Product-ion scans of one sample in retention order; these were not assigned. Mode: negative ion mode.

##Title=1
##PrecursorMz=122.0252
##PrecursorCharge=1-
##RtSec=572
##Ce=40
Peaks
63.990;9
66.035;34
66.957;8
94.030;100
122.025;83
$$$$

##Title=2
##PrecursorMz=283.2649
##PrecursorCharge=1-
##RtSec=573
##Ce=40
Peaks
283.160;1
283.192;1
283.206;1
283.265;100
283.343;1
283.349;1
$$$$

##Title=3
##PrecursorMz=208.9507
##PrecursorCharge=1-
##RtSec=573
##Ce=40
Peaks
52.009;18
59.014;44
80.912;18
105.000;19
111.925;18
178.911;100
206.043;20
208.950;45
$$$$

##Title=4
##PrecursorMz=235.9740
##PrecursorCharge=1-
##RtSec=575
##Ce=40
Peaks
59.014;100
60.017;1
191.984;8
208.951;3
235.974;5
$$$$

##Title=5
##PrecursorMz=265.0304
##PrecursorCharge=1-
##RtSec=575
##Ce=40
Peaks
59.091;18
131.014;24
133.009;100
142.925;79
154.027;19
221.022;23
265.031;42
$$$$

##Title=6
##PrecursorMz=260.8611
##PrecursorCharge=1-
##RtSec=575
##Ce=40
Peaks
129.021;37
130.018;100
131.014;29
142.925;67
155.952;7
172.947;7
217.035;16
218.030;10
242.851;28
243.031;19
260.862;39
$$$$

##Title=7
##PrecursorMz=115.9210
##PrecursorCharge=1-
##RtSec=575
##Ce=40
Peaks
99.926;41
100.926;1
115.921;100
$$$$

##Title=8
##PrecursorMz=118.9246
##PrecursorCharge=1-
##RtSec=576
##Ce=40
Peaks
66.952;1
72.919;1
99.926;2
101.924;6
101.931;1
118.925;100
$$$$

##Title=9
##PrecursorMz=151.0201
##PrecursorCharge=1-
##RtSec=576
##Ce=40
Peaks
56.897;10
80.961;11
118.900;21
131.014;100
132.014;43
136.017;46
$$$$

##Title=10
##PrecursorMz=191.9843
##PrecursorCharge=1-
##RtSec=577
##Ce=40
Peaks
59.014;100
90.923;3
104.062;2
106.123;2
107.927;7
150.935;3
165.880;2
181.820;2
$$$$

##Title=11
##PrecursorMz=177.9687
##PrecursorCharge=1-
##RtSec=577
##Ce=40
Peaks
59.014;100
60.089;2
73.079;3
90.924;3
99.921;2
$$$$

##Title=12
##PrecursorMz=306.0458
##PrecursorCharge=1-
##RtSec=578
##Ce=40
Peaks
75.942;32
101.103;28
174.024;100
175.021;45
197.074;29
288.036;73
302.295;61
$$$$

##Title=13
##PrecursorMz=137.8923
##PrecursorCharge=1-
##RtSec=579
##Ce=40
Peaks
114.181;23
129.744;21
137.892;100
$$$$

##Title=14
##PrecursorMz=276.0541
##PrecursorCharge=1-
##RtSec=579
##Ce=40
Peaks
60.026;35
79.113;35
130.018;95
131.014;100
141.928;40
142.925;52
144.033;55
145.031;43
264.276;45
276.055;50
$$$$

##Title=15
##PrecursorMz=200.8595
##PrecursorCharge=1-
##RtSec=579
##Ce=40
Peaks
59.014;6
99.926;100
100.926;4
200.860;70
$$$$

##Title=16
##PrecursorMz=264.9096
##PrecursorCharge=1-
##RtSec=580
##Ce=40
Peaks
62.967;18
133.010;100
142.925;90
145.079;22
170.172;20
221.023;22
264.911;70
$$$$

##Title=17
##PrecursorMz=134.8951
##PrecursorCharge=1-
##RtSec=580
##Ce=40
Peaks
99.926;5
117.919;1
134.895;100
$$$$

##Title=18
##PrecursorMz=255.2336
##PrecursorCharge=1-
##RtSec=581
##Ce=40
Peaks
63.808;1
255.234;100
$$$$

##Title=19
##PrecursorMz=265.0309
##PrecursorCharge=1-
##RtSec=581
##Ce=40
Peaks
103.074;18
133.009;95
142.926;100
220.903;32
265.032;25
$$$$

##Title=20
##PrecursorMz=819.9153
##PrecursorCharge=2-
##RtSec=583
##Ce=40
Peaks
113.036;14
113.073;15
124.041;16
127.052;54
128.036;100
153.068;17
167.047;18
167.083;18
180.078;21
184.073;20
184.110;19
198.090;19
237.137;20
255.147;21
$$$$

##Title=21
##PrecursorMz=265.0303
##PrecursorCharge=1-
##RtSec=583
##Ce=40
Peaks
114.943;16
127.118;15
131.015;17
133.010;100
142.925;90
220.903;16
265.029;35
$$$$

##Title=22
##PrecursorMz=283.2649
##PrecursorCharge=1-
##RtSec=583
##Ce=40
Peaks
283.187;1
283.265;100
$$$$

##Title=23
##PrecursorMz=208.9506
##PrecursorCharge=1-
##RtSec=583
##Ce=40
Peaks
59.014;39
80.969;18
107.927;30
148.900;18
172.953;18
178.911;100
194.962;19
208.951;42
$$$$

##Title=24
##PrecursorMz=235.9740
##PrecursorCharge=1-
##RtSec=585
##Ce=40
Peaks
59.014;100
60.017;2
191.984;8
208.951;3
235.974;5
$$$$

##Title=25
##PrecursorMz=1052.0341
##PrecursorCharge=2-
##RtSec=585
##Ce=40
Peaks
519.574;12
612.817;13
624.604;13
640.067;12
1043.023;27
1052.034;100
1236.767;12
$$$$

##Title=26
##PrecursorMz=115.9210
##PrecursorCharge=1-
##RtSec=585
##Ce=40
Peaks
99.926;41
100.926;1
115.921;100
$$$$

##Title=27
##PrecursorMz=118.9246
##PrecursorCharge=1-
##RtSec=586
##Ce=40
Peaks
99.131;1
99.886;1
99.926;3
101.924;6
101.931;1
118.925;100
$$$$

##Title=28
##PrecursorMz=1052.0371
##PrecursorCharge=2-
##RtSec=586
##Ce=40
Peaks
153.401;11
183.087;15
247.597;11
302.298;25
304.694;11
1042.519;23
1043.023;22
1052.028;100
$$$$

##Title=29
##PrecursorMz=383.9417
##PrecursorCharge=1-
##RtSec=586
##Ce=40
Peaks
59.014;100
121.126;19
180.215;23
235.973;50
311.737;22
$$$$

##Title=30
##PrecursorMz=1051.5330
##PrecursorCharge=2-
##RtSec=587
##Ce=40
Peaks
153.908;14
176.238;16
269.664;19
302.298;23
358.682;17
435.728;16
1042.538;31
1043.513;20
1051.536;100
1117.306;22
$$$$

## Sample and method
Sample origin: Mus musculus
Instrument: Thermo Q Exactive HF hybrid Orbitrap
Preparation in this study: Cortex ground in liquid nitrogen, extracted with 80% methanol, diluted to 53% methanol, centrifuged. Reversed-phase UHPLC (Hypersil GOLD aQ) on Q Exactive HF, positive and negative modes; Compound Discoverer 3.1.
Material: anterior cingulate cortex
Strain: FVB129 (wild-type control for FMR1)
Genotype: wild type
Run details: sample source: Anterior Cingulate Cortex
Title: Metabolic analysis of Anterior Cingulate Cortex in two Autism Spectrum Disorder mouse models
